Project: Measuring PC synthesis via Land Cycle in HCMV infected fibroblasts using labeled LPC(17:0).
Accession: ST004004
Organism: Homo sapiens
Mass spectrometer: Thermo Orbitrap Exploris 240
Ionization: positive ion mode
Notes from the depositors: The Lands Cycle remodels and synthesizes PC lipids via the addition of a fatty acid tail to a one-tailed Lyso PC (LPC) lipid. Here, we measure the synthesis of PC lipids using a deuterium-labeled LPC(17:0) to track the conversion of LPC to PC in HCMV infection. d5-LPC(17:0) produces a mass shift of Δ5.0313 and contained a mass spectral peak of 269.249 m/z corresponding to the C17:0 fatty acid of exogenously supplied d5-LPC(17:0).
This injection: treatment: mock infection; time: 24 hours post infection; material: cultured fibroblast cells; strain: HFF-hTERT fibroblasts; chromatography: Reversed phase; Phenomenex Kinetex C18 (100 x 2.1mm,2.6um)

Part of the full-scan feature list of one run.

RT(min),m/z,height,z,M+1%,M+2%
8.40,861.6814,5.1e5,-,-,-
8.40,706.6342,5.0e5,1,55,-
8.40,678.6033,3.5e5,1,48,-
8.40,657.4861,2.4e5,1,62,-
8.40,337.2737,2.3e5,-,-,-
8.40,808.6650,2.2e5,-,-,-
8.40,836.5434,1.9e5,-,-,-
8.40,692.6182,1.3e5,-,-,-
8.40,693.6223,1.2e5,-,-,-
8.40,869.6081,1.0e5,-,-,-
8.40,929.6701,1.0e5,-,-,-
8.40,878.5855,9.4e4,-,-,-
8.41,671.6013,8.3e5,-,-,-
8.41,641.5453,7.5e5,-,-,-
8.41,594.5821,6.3e5,1,37,-
8.41,398.3347,5.3e5,1,16,-
8.41,1000.7663,4.8e5,1,59,-
8.41,635.4651,4.5e5,1,38,-
8.41,801.6561,3.9e5,-,-,-
8.41,597.5086,2.9e5,1,38,-
8.41,695.7032,2.7e5,1,50,-
8.41,693.5643,2.5e5,-,-,-
8.41,1215.9916,2.3e5,1,75,-
8.41,696.6146,2.3e5,1,49,-
8.41,1238.0127,1.9e5,1,92,-
8.41,663.5669,1.8e5,-,-,-
8.41,479.3926,1.5e5,-,-,-
8.41,858.6793,1.5e5,1,76,-
8.41,737.7130,1.1e5,1,73,-
8.41,856.6706,1.1e5,-,-,-
8.41,651.6147,8.4e4,-,-,-
8.42,576.5714,7.1e5,1,47,-
8.42,806.6063,5.3e5,1,65,-
8.42,811.6660,5.2e5,1,42,-
8.42,1022.7474,2.8e5,1,73,29
8.42,616.5636,2.1e5,1,57,-
8.42,828.5870,1.4e5,1,77,-
8.42,906.6168,1.1e5,1,64,-
8.42,687.4784,1.1e5,-,-,-
8.43,848.6526,3.7e5,1,75,-
8.43,862.6855,3.1e5,1,27,-
8.43,813.5453,2.1e5,-,-,-
8.43,688.6083,2.0e5,-,-,-
8.43,659.6062,1.9e5,1,60,-
8.43,299.0617,9.6e4,-,-,-
8.44,800.6521,8.2e5,-,-,-
8.44,822.5985,6.9e5,1,55,-
8.44,738.7446,6.0e5,1,39,-
8.44,854.6635,5.4e5,1,63,-
8.44,812.6981,4.5e5,-,-,-
8.44,834.6798,4.2e5,-,-,-
8.44,563.4284,4.0e5,-,-,-
8.44,916.6785,3.0e5,1,56,-
8.44,669.5780,2.3e5,-,-,-
8.44,844.5779,2.1e5,1,57,-
8.44,624.5562,1.8e5,1,60,-
8.44,830.7092,1.8e5,-,-,-
8.44,788.5474,1.7e5,-,-,-
8.44,724.7289,1.4e5,-,-,-
8.44,664.6233,8.6e4,-,-,-
8.44,784.5100,8.0e4,-,-,-
8.45,820.6633,5.8e5,1,40,-
8.45,798.6820,4.8e5,1,51,-
8.45,629.5114,9.9e4,-,-,-
8.46,647.5222,1.1e6,1,50,12
8.46,806.6509,1.2e5,1,60,-
8.46,780.6707,1.1e5,-,-,-
8.46,899.6525,9.2e4,-,-,-
8.46,589.5186,8.7e4,-,-,-
8.46,899.8031,8.2e4,-,-,-
8.47,838.6849,1.0e6,-,-,-
8.47,313.2737,9.2e5,1,20,-
8.47,712.6452,8.7e5,1,50,29
8.47,823.6665,8.2e5,-,-,-
8.47,481.4251,4.8e5,1,34,-
8.47,905.6683,3.0e5,1,47,-
8.47,607.4700,2.1e5,1,38,-
8.47,569.5137,1.6e5,-,-,-
8.47,663.4949,1.3e5,-,-,-
8.47,503.3559,9.4e4,-,-,-
8.47,660.4886,9.0e4,-,-,-
8.47,890.7440,8.6e4,-,-,-
8.47,341.2687,8.5e4,-,-,-
8.47,864.5731,7.5e4,-,-,-
8.48,659.4833,9.3e4,-,-,-
8.49,721.7184,7.1e5,1,51,10
8.49,656.6181,5.2e5,1,39,-
8.49,628.5865,3.5e5,1,37,-
8.49,813.6200,2.8e5,-,-,-
8.49,747.7150,1.8e5,-,-,-
8.49,708.6487,1.4e5,-,-,-
8.49,1160.0034,1.2e5,-,-,-
8.49,718.6332,1.1e5,-,-,-
8.49,678.6397,1.1e5,-,-,-
8.49,771.6091,1.0e5,-,-,-
8.49,569.3669,1.0e5,-,-,-
8.49,707.7023,9.6e4,-,-,-
8.49,922.6588,8.0e4,-,-,-
8.49,869.6076,7.9e4,-,-,-
8.49,668.5777,7.8e4,-,-,-
8.49,425.1742,7.7e4,-,-,-
8.49,832.6212,7.6e4,-,-,-
8.50,551.5509,6.7e5,1,42,-
8.50,849.6834,4.5e5,-,-,-
8.50,652.6717,3.3e5,1,54,-
8.50,846.6783,2.7e5,1,57,-
8.50,824.6988,1.8e5,1,49,-
8.50,973.6570,8.9e4,-,-,-
8.50,874.6675,8.8e4,-,-,-
8.50,646.5947,8.2e4,-,-,-
8.50,716.6765,7.6e4,-,-,-
8.51,573.5330,8.1e4,-,-,-
8.52,763.7291,4.8e5,1,59,-
8.52,756.6350,2.5e5,1,44,-
8.52,826.5698,1.9e5,1,54,-
8.52,749.7139,1.3e5,1,57,-
8.52,818.1880,8.3e4,1,75,-
8.52,704.5990,7.6e4,-,-,-
8.53,804.5883,5.9e5,1,57,-
8.53,648.6293,3.0e5,1,41,-
8.53,684.5902,2.5e5,1,46,-
8.55,851.6707,2.9e5,-,-,-
8.55,840.7316,1.6e5,-,-,-
8.55,380.3525,1.4e5,-,-,-
8.55,578.5868,1.3e5,-,-,-
8.55,739.6613,1.2e5,-,-,-
8.55,932.6336,9.3e4,-,-,-
8.55,754.5731,9.2e4,-,-,-
8.56,740.6576,4.7e5,1,56,-
8.56,661.5186,2.6e5,1,38,-
8.56,754.6722,2.4e5,-,-,-
8.56,808.6214,2.2e5,1,60,-
8.56,732.5895,1.3e5,1,48,-
8.56,835.5271,8.8e4,-,-,-
8.57,595.5296,3.0e5,1,45,-
8.57,1164.8336,2.7e5,1,74,27
8.57,596.5976,1.9e5,1,46,-
8.57,850.6314,1.8e5,-,-,-
8.57,314.2770,1.8e5,-,-,-
8.57,656.5629,1.5e5,1,56,-
8.57,634.4889,1.4e5,-,-,-
8.57,830.6036,1.1e5,1,47,-
8.57,988.7663,9.1e4,-,-,-
8.57,782.7047,8.7e4,-,-,-
8.57,626.5716,7.8e4,-,-,-
8.58,1212.0339,2.3e5,1,96,38
8.58,1186.8160,1.8e5,1,71,-
8.58,385.2740,7.8e4,-,-,-
8.59,685.4989,2.0e5,1,45,-
8.59,640.6235,1.1e5,1,58,-
8.59,684.5693,8.2e4,-,-,-
8.60,682.6345,9.4e5,1,48,-
8.60,654.6031,5.8e5,1,51,-
8.60,633.4857,4.1e5,-,-,-
8.60,1263.1180,1.5e5,1,97,-
8.60,610.5937,1.3e5,-,-,-
8.60,705.6869,1.3e5,-,-,-
8.60,690.6508,1.3e5,-,-,-
8.60,772.7343,1.3e5,-,-,-
8.60,736.5799,1.0e5,-,-,-
8.60,652.6238,8.1e4,-,-,-
8.62,850.6686,4.8e5,-,-,-
8.62,773.7308,4.5e5,1,65,-
8.62,733.7182,4.0e5,1,56,-
8.62,672.6077,3.0e5,1,50,-
8.62,802.5700,1.9e5,1,43,-
8.62,694.5923,1.7e5,1,49,-
8.62,880.6776,1.6e5,-,-,-
8.62,278.2455,9.2e4,-,-,-
8.62,784.6655,9.1e4,-,-,-
8.62,560.4793,9.1e4,-,-,-
8.62,759.7150,8.1e4,-,-,-
8.63,892.6794,8.0e5,1,55,-
8.63,826.6319,4.6e5,1,60,-
8.63,764.6391,2.1e5,1,42,-
8.63,773.6532,1.3e5,-,-,-
8.64,758.6061,1.1e6,1,46,18
8.64,780.5879,5.3e5,1,53,-
8.64,622.6135,4.1e5,1,51,-
8.64,827.6714,2.6e5,-,-,-
8.64,848.6151,1.6e5,1,69,-
8.64,709.7186,9.1e4,-,-,-
8.64,723.7331,9.1e4,-,-,-
8.64,942.6953,8.2e4,-,-,-
8.64,453.2247,7.6e4,-,-,-
8.65,830.6633,3.4e5,1,53,22
8.65,590.5872,2.9e5,1,35,-
8.65,666.6398,2.7e5,1,50,-
8.65,782.6501,2.1e5,1,67,-
8.65,608.5980,2.0e5,-,-,-
8.65,618.5457,1.7e5,-,-,-
8.65,623.5008,1.6e5,-,-,-
8.65,866.7436,1.5e5,1,61,-
8.65,361.2738,1.4e5,-,-,-
8.65,702.6390,1.4e5,-,-,-
8.65,688.6222,1.1e5,-,-,-
8.65,630.5796,8.3e4,-,-,-
8.65,914.6610,8.2e4,-,-,-
8.65,713.6482,8.1e4,-,-,-
8.66,609.5925,2.2e5,-,-,-
